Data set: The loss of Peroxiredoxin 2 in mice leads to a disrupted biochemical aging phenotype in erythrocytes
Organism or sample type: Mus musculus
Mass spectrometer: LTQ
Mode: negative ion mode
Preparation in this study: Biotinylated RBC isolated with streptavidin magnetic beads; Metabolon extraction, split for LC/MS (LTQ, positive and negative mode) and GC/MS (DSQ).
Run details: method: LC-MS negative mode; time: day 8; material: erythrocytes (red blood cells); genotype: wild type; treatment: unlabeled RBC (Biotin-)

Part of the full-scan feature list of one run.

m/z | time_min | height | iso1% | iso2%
847.2 | 5.30 | 1.6e4 | - | -
385.2 | 5.31 | 5.4e4 | 19 | -
399.2 | 5.31 | 1.8e4 | - | -
409.4 | 5.32 | 3.2e4 | - | -
311.2 | 5.33 | 1.4e5 | 19 | -
372.8 | 5.33 | 5.3e4 | 22 | -
846.2 | 5.33 | 2.0e4 | - | -
506.1 | 5.34 | 4.7e4 | - | -
316.2 | 5.34 | 3.0e4 | - | -
469.2 | 5.34 | 2.1e4 | - | -
298.2 | 5.34 | 2.1e4 | - | -
239.3 | 5.34 | 2.0e4 | - | -
418.3 | 5.34 | 1.9e4 | - | -
860.9 | 5.34 | 1.9e4 | - | -
618.5 | 5.34 | 1.9e4 | - | -
874.8 | 5.34 | 1.7e4 | - | -
807.6 | 5.34 | 1.7e4 | - | -
254.4 | 5.35 | 2.0e7 | 14 | 2
253.5 | 5.35 | 5.9e6 | - | -
252.6 | 5.35 | 1.8e6 | - | -
509.3 | 5.35 | 1.2e6 | 26 | 5
508.3 | 5.35 | 7.4e5 | - | -
507.3 | 5.35 | 3.2e5 | - | -
251.5 | 5.35 | 2.7e5 | - | -
300.2 | 5.35 | 1.6e5 | - | -
506.5 | 5.35 | 1.1e5 | - | -
250.6 | 5.35 | 9.9e4 | - | -
299.3 | 5.35 | 6.9e4 | - | -
505.4 | 5.35 | 4.8e4 | - | -
353.3 | 5.35 | 3.8e4 | - | -
352.2 | 5.35 | 3.3e4 | - | -
249.5 | 5.35 | 2.6e4 | - | -
661.6 | 5.35 | 2.5e4 | - | -
315.0 | 5.35 | 2.0e4 | - | -
533.0 | 5.35 | 1.9e4 | - | -
265.1 | 5.35 | 1.8e4 | - | -
321.2 | 5.35 | 1.8e4 | - | -
481.1 | 5.36 | 6.1e4 | - | -
291.3 | 5.36 | 5.2e4 | 21 | -
833.1 | 5.36 | 4.3e4 | - | -
